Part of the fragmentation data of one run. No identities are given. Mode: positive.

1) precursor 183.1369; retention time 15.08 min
picco 77.0394 int. 4
picco 84.9597 int. 15
picco 150.9903 int. 10
picco 164.9769 int. 10
picco 165.0100 int. 6
picco 183.1356 int. 100

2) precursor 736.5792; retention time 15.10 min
picco 71.0749 int. 4
picco 184.0748 int. 3
picco 185.0787 int. 4
picco 291.9307 int. 4
picco 424.9251 int. 4
picco 507.8060 int. 2
picco 684.7867 int. 3
picco 687.7410 int. 4
picco 694.1495 int. 5
picco 706.1073 int. 3
picco 709.3640 int. 3
picco 715.2642 int. 4
picco 718.0379 int. 4
picco 723.8251 int. 7
picco 724.1754 int. 5
picco 724.3032 int. 4
picco 727.9450 int. 2
picco 728.4850 int. 5
picco 728.8487 int. 3
picco 731.0267 int. 5
picco 732.4239 int. 4
picco 732.9893 int. 3
picco 733.2808 int. 4
picco 734.0486 int. 3
picco 736.5812 int. 100

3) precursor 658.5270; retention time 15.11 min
picco 316.8548 int. 6
picco 478.3516 int. 5
picco 497.3882 int. 30
picco 584.5197 int. 6
picco 594.0167 int. 8
picco 610.6176 int. 8
picco 613.0524 int. 8
picco 615.1996 int. 6
picco 625.4375 int. 5
picco 634.0593 int. 6
picco 635.0791 int. 8
picco 636.6711 int. 8
picco 639.4892 int. 8
picco 645.1326 int. 6
picco 649.5579 int. 5
picco 651.1835 int. 7
picco 651.6481 int. 8
picco 657.0255 int. 7
picco 658.5242 int. 100

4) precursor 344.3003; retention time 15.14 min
picco 74.0975 int. 1
picco 240.2347 int. 3
picco 241.2355 int. 11
picco 242.0907 int. 1
picco 299.1786 int. 7
picco 300.1851 int. 4
picco 310.1692 int. 1
picco 313.1825 int. 1
picco 327.0809 int. 5
picco 327.2114 int. 1
picco 329.1553 int. 1
picco 344.2995 int. 100

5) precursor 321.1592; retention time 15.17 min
picco 177.1242 int. 1
picco 262.9213 int. 2
picco 288.8522 int. 1
picco 288.8831 int. 3
picco 288.9311 int. 1
picco 289.9478 int. 1
picco 303.2943 int. 3
picco 321.1579 int. 100

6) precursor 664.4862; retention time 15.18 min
picco 89.0576 int. 3
picco 265.1595 int. 4
picco 313.6819 int. 3
picco 376.2213 int. 4
picco 480.4373 int. 4
picco 490.2983 int. 4
picco 611.3642 int. 3
picco 614.6151 int. 3
picco 618.3925 int. 4
picco 621.7698 int. 4
picco 622.0771 int. 3
picco 622.8606 int. 3
picco 630.0286 int. 3
picco 647.3503 int. 4
picco 655.2330 int. 4
picco 659.3988 int. 4
picco 659.8174 int. 3
picco 661.6246 int. 4
picco 664.4860 int. 100

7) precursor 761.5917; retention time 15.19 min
picco 73.0622 int. 3
picco 86.0956 int. 5
picco 184.0729 int. 6
picco 533.8134 int. 5
picco 543.9966 int. 3
picco 574.3373 int. 3
picco 592.3625 int. 2
picco 651.7432 int. 2
picco 703.7348 int. 5
picco 733.5445 int. 5
picco 743.2953 int. 3
picco 743.4625 int. 4
picco 744.8195 int. 4
picco 750.0224 int. 3
picco 754.6014 int. 5
picco 755.1595 int. 2
picco 757.8104 int. 5
picco 759.4542 int. 6
picco 759.5533 int. 7
picco 759.8246 int. 3
picco 761.5891 int. 100

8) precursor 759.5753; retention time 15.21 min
picco 73.0639 int. 4
picco 133.0860 int. 4
picco 134.0919 int. 3
picco 155.1040 int. 4
picco 250.8039 int. 4
picco 265.1630 int. 3
picco 279.8199 int. 5
picco 410.7543 int. 3
picco 474.2682 int. 4
picco 626.3735 int. 4
picco 648.7756 int. 4
picco 726.2139 int. 4
picco 728.1379 int. 5
picco 733.4500 int. 5
picco 739.1595 int. 3
picco 741.8074 int. 5
picco 742.8588 int. 5
picco 751.6106 int. 4
picco 755.7346 int. 5
picco 756.4952 int. 5
picco 759.5765 int. 100

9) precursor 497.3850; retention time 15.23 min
picco 134.0865 int. 5
picco 215.1353 int. 7
picco 259.1358 int. 4
picco 357.8472 int. 4
picco 372.2318 int. 7
picco 395.0419 int. 7
picco 424.1049 int. 8
picco 427.0433 int. 6
picco 451.0552 int. 8
picco 452.2810 int. 8
picco 461.3334 int. 5
picco 464.7270 int. 6
picco 480.8039 int. 4
picco 485.6855 int. 8
picco 489.0540 int. 6
picco 492.3181 int. 8
picco 493.4083 int. 6
picco 493.5447 int. 9
picco 497.3834 int. 100

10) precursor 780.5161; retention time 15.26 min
picco 254.1448 int. 69
picco 309.6956 int. 92
picco 393.1628 int. 85
picco 508.4362 int. 95
picco 566.0666 int. 94
picco 607.2045 int. 68
picco 612.3592 int. 67
picco 709.8494 int. 78
picco 732.7308 int. 89
picco 734.2349 int. 76
picco 743.3289 int. 70
picco 753.5356 int. 73
picco 755.5059 int. 92
picco 758.0203 int. 75
picco 760.5949 int. 73
picco 766.0804 int. 87
picco 769.3230 int. 92
picco 774.1652 int. 65
picco 774.6332 int. 100
picco 776.1462 int. 96
picco 776.4583 int. 95
picco 777.7327 int. 93
picco 778.8984 int. 89

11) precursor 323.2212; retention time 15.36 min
picco 83.0858 int. 3
picco 161.1139 int. 8
picco 221.1111 int. 6
picco 221.1523 int. 1
picco 249.1134 int. 1
picco 249.1929 int. 1
picco 251.0780 int. 2
picco 290.8369 int. 4
picco 290.9254 int. 9
picco 290.9858 int. 6
picco 291.0312 int. 1
picco 291.0551 int. 2
picco 291.1910 int. 8
picco 304.9095 int. 7
picco 306.0531 int. 3
picco 307.1918 int. 3
picco 323.2213 int. 100

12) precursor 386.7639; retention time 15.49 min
picco 69.0739 int. 1
picco 73.0873 int. 5
picco 85.1031 int. 1
picco 86.0963 int. 30
picco 124.9979 int. 4
picco 130.1581 int. 3
picco 135.0838 int. 6
picco 157.0500 int. 3
picco 163.0155 int. 12
picco 171.0746 int. 7
picco 181.0371 int. 1
picco 225.1027 int. 1
picco 258.1314 int. 2
picco 280.2209 int. 2
picco 287.0220 int. 2
picco 287.1560 int. 2
picco 290.8963 int. 2
picco 293.1790 int. 11
picco 294.1823 int. 4
picco 295.1951 int. 100
picco 296.1964 int. 11
picco 297.1959 int. 2
picco 336.8106 int. 1
picco 337.1503 int. 2
picco 386.7654 int. 2

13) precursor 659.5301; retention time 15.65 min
picco 57.0699 int. 67
picco 58.0729 int. 11
picco 73.0275 int. 5
picco 83.0516 int. 4
picco 89.0587 int. 4
picco 90.0655 int. 2
picco 99.1159 int. 13
picco 100.1214 int. 3
picco 118.0944 int. 3
picco 133.0840 int. 5
picco 144.0765 int. 3
picco 188.1037 int. 5
picco 193.0488 int. 6
picco 240.8437 int. 8
picco 284.1349 int. 3
picco 291.1945 int. 4
picco 307.2303 int. 7
picco 310.2316 int. 3
picco 315.1918 int. 4
picco 371.2390 int. 5
picco 371.2789 int. 7
picco 454.8548 int. 2
picco 497.3833 int. 21
picco 498.3889 int. 100
picco 498.6558 int. 4
picco 499.3844 int. 4
picco 504.8035 int. 6
picco 572.2546 int. 2

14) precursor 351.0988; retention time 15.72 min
picco 84.9566 int. 63
picco 110.8529 int. 20
picco 147.1205 int. 100
picco 147.1626 int. 5
picco 147.1793 int. 7
picco 189.0261 int. 8
picco 193.0660 int. 6
picco 205.1537 int. 54
picco 254.8277 int. 67
picco 255.1240 int. 64
picco 270.2566 int. 12
picco 280.2547 int. 7
picco 283.2478 int. 24
picco 287.8982 int. 19
picco 288.0616 int. 10
picco 288.1760 int. 6
picco 293.2294 int. 6
picco 301.2094 int. 27
picco 305.1210 int. 57
picco 319.2220 int. 32

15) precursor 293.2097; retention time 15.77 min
picco 160.9921 int. 36
picco 165.0931 int. 100
picco 217.0537 int. 18
picco 218.9975 int. 55
picco 219.0227 int. 11
picco 230.0069 int. 6
picco 237.0348 int. 8
picco 242.8710 int. 43
picco 243.0861 int. 14
picco 260.9653 int. 17
picco 261.0433 int. 72
picco 275.1911 int. 6
picco 293.2055 int. 92

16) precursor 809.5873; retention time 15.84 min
picco 184.0825 int. 1
picco 325.1465 int. 1
picco 424.1790 int. 2
picco 553.4421 int. 2
picco 674.8448 int. 2
picco 706.3470 int. 4
picco 771.7571 int. 6
picco 771.8765 int. 1
picco 792.5292 int. 1
picco 792.7822 int. 1
picco 800.5422 int. 1
picco 807.3705 int. 1
picco 809.5866 int. 100

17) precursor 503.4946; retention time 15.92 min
picco 80.9463 int. 2
picco 357.1422 int. 1
picco 377.8235 int. 2
picco 438.8546 int. 3
picco 457.1618 int. 1
picco 471.8297 int. 3
picco 481.3497 int. 2
picco 485.2880 int. 1
picco 485.8013 int. 1
picco 487.2961 int. 1
picco 503.4905 int. 100

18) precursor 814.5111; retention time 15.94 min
picco 86.0955 int. 13
picco 87.0450 int. 4
picco 91.0547 int. 4
picco 146.9818 int. 31
picco 184.0724 int. 3
picco 185.0697 int. 5
picco 245.1575 int. 6
picco 270.2298 int. 3
picco 273.1859 int. 4
picco 295.1397 int. 3
picco 431.1824 int. 9
picco 476.3208 int. 3
picco 500.3115 int. 5
picco 505.2337 int. 4
picco 551.4977 int. 6
picco 571.4754 int. 5
picco 573.4847 int. 14
picco 574.4952 int. 6
picco 695.4572 int. 10
picco 697.4785 int. 30
picco 698.4741 int. 8
picco 754.5399 int. 18
picco 755.5438 int. 3
picco 756.5522 int. 100
picco 757.5548 int. 13
picco 777.2435 int. 6
picco 808.4505 int. 6
picco 814.5044 int. 8

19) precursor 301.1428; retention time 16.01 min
picco 57.0679 int. 94
picco 95.0842 int. 36
picco 113.0618 int. 59
picco 141.9943 int. 53
picco 156.1105 int. 67
picco 166.1795 int. 19
picco 188.8367 int. 18
picco 237.1097 int. 69
picco 268.8762 int. 81
picco 269.1565 int. 100
picco 283.1734 int. 70

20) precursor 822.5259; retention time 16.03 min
picco 67.0148 int. 4
picco 72.0771 int. 5
picco 86.0947 int. 5
picco 87.0455 int. 6
picco 133.0877 int. 11
picco 146.9811 int. 16
picco 221.1381 int. 6
picco 368.3896 int. 6
picco 476.3091 int. 4
picco 478.3298 int. 5
picco 502.3288 int. 5
picco 538.4922 int. 5
picco 571.4716 int. 15
picco 580.6577 int. 9
picco 611.3423 int. 5
picco 695.4701 int. 23
picco 696.4708 int. 7
picco 697.4819 int. 9
picco 698.4771 int. 5
picco 699.9927 int. 4
picco 754.5381 int. 100
picco 755.5352 int. 14
picco 756.5560 int. 6
picco 772.3699 int. 4
picco 790.2431 int. 4
picco 790.5165 int. 4
picco 816.7194 int. 10
picco 819.5179 int. 8

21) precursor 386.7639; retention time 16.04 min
picco 57.0709 int. 4
picco 69.0676 int. 3
picco 71.0734 int. 6
picco 86.0968 int. 32
picco 91.0573 int. 4
picco 104.1038 int. 3
picco 113.0799 int. 2
picco 124.9999 int. 9
picco 135.1153 int. 3
picco 145.0297 int. 2
picco 162.9435 int. 3
picco 163.0163 int. 8
picco 211.0584 int. 2
picco 211.1998 int. 4
picco 215.1768 int. 4
picco 226.0868 int. 2
picco 241.2275 int. 3
picco 257.2503 int. 3
picco 272.2439 int. 2
picco 284.2675 int. 1
picco 293.1798 int. 20
picco 294.1920 int. 5
picco 295.0075 int. 2
picco 295.1948 int. 100
picco 295.2920 int. 1
picco 295.7458 int. 2
picco 296.1980 int. 24

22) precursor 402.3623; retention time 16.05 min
picco 57.0673 int. 5
picco 60.0809 int. 3
picco 73.0462 int. 3
picco 97.1009 int. 4
picco 119.0517 int. 5
picco 120.1022 int. 1
picco 135.1143 int. 1
picco 137.0438 int. 2
picco 137.0604 int. 3
picco 146.9821 int. 7
picco 158.9960 int. 2
picco 239.2396 int. 2
picco 240.2720 int. 1
picco 261.2191 int. 2
picco 281.2682 int. 2
picco 283.2642 int. 100
picco 283.8812 int. 3
picco 284.2669 int. 2
picco 295.1958 int. 18
picco 296.1965 int. 5
picco 305.1165 int. 1
picco 327.2184 int. 2
picco 329.2837 int. 1
picco 337.9791 int. 3
picco 358.0326 int. 1
picco 384.2973 int. 2
picco 384.3661 int. 7
picco 402.3611 int. 35

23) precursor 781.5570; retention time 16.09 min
picco 391.0486 int. 1
picco 391.3564 int. 1
picco 526.3316 int. 2
picco 630.7978 int. 1
picco 722.4802 int. 1
picco 734.5544 int. 1
picco 737.4926 int. 1
picco 742.5208 int. 1
picco 748.9984 int. 1
picco 755.5386 int. 1
picco 756.5504 int. 3
picco 757.5428 int. 1
picco 781.5586 int. 100

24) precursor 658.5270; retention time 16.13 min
picco 57.0703 int. 66
picco 80.9494 int. 2
picco 99.1181 int. 16
picco 124.0793 int. 5
picco 127.1129 int. 4
picco 173.1316 int. 1
picco 187.0941 int. 2
picco 291.1943 int. 1
picco 364.0417 int. 1
picco 365.6750 int. 3
picco 371.2838 int. 6
picco 497.3856 int. 100
picco 497.8483 int. 2
picco 498.3885 int. 4
picco 525.2842 int. 1
picco 540.8057 int. 3

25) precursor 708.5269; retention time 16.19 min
picco 73.0295 int. 4
picco 80.0547 int. 3
picco 86.0954 int. 3
picco 87.0990 int. 3
picco 89.0575 int. 13
picco 117.0875 int. 2
picco 120.0778 int. 3
picco 124.9983 int. 3
picco 166.0634 int. 3
picco 184.0734 int. 100
picco 185.0759 int. 50
picco 186.0780 int. 12
picco 223.1210 int. 2
picco 233.1183 int. 3
picco 272.9497 int. 2
picco 313.2708 int. 2
picco 475.6639 int. 5
picco 495.2672 int. 10
picco 541.3555 int. 5
picco 551.3306 int. 12
picco 551.4821 int. 4
picco 562.2796 int. 2
picco 563.2809 int. 2
picco 599.1100 int. 5
picco 607.3893 int. 23
picco 663.4562 int. 14
picco 691.6555 int. 2
picco 708.5308 int. 10

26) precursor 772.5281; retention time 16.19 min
picco 86.0973 int. 3
picco 89.0610 int. 2
picco 295.1545 int. 3
picco 361.7064 int. 1
picco 460.5445 int. 1
picco 484.6963 int. 3
picco 549.5819 int. 2
picco 567.7111 int. 2
picco 589.4500 int. 1
picco 609.9468 int. 1
picco 636.1945 int. 1
picco 639.3842 int. 2
picco 693.4706 int. 1
picco 713.4441 int. 1
picco 713.4878 int. 1
picco 714.4559 int. 1
picco 717.4074 int. 1
picco 729.3041 int. 1
picco 740.9481 int. 1
picco 754.5098 int. 1
picco 757.5526 int. 2
picco 760.6224 int. 1
picco 768.9635 int. 1
picco 772.5308 int. 100

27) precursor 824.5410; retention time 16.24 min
picco 86.0961 int. 14
picco 87.0414 int. 3
picco 89.0597 int. 3
picco 133.0875 int. 4
picco 146.9826 int. 15
picco 162.9561 int. 2
picco 184.0757 int. 2
picco 265.9966 int. 2
picco 355.2372 int. 2
picco 428.2338 int. 2
picco 478.3340 int. 11
picco 479.3295 int. 2
picco 540.3062 int. 2
picco 551.5110 int. 7
picco 551.5634 int. 2
picco 573.4839 int. 15
picco 573.8760 int. 2
picco 574.5171 int. 2
picco 575.4930 int. 3
picco 597.4807 int. 3
picco 641.4832 int. 2
picco 676.3865 int. 2
picco 695.4547 int. 2
picco 697.4812 int. 38
picco 698.4743 int. 3
picco 756.5519 int. 100
picco 757.5538 int. 10
picco 792.4999 int. 2

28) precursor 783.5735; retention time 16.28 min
picco 72.0758 int. 3
picco 86.0953 int. 18
picco 97.0978 int. 3
picco 99.0455 int. 3
picco 104.1023 int. 1
picco 113.0978 int. 3
picco 117.0905 int. 3
picco 125.0011 int. 6
picco 127.1134 int. 3
picco 146.9832 int. 6
picco 147.9830 int. 3
picco 184.0741 int. 100
picco 185.0804 int. 10
picco 208.0007 int. 1
picco 239.1380 int. 2
picco 420.1873 int. 1
picco 464.3148 int. 2
picco 551.5032 int. 2
picco 577.5117 int. 2
picco 578.5256 int. 8
picco 599.5046 int. 3
picco 599.5328 int. 2
picco 600.5054 int. 20
picco 667.4249 int. 3
picco 698.4844 int. 2
picco 724.4978 int. 31
picco 781.5652 int. 2
picco 783.5708 int. 32

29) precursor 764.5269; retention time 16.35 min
picco 86.0948 int. 2
picco 133.0988 int. 1
picco 328.2220 int. 2
picco 461.3001 int. 2
picco 577.1577 int. 2
picco 599.1131 int. 1
picco 623.5064 int. 1
picco 686.2725 int. 1
picco 718.7661 int. 1
picco 741.0298 int. 3
picco 742.5397 int. 1
picco 743.5344 int. 1
picco 744.2263 int. 1
picco 753.7763 int. 1
picco 755.5433 int. 1
picco 756.4147 int. 4
picco 759.1848 int. 1
picco 761.1985 int. 3
picco 764.5296 int. 100

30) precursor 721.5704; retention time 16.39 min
picco 184.0735 int. 100
picco 185.0748 int. 36
picco 297.1903 int. 46
picco 525.7535 int. 17
picco 656.0513 int. 15
picco 698.4020 int. 44
picco 718.8695 int. 92

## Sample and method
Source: Mus musculus
Acquired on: 6545 Q-TOF LC/MS
Study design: Bronchoalveolar lavage fluid from mice with or without induced acute respiratory distress syndrome was analysed by untargeted metabolomics. ARDS mice were treated with engineered extracellular vesicles carrying IL-10 or IL-4, and compared with sham-treated and LPS-only mice and with healthy controls.
Sample: health: ARDS (acute respiratory distress syndrome); treatment: IL-4 engineered extracellular vesicles; latitude and longitude as deposited: 40.00 N, 83.02 W; material: bronchoalveolar lavage fluid; extract: chloroform-methanol-water (1:3:1)
Study: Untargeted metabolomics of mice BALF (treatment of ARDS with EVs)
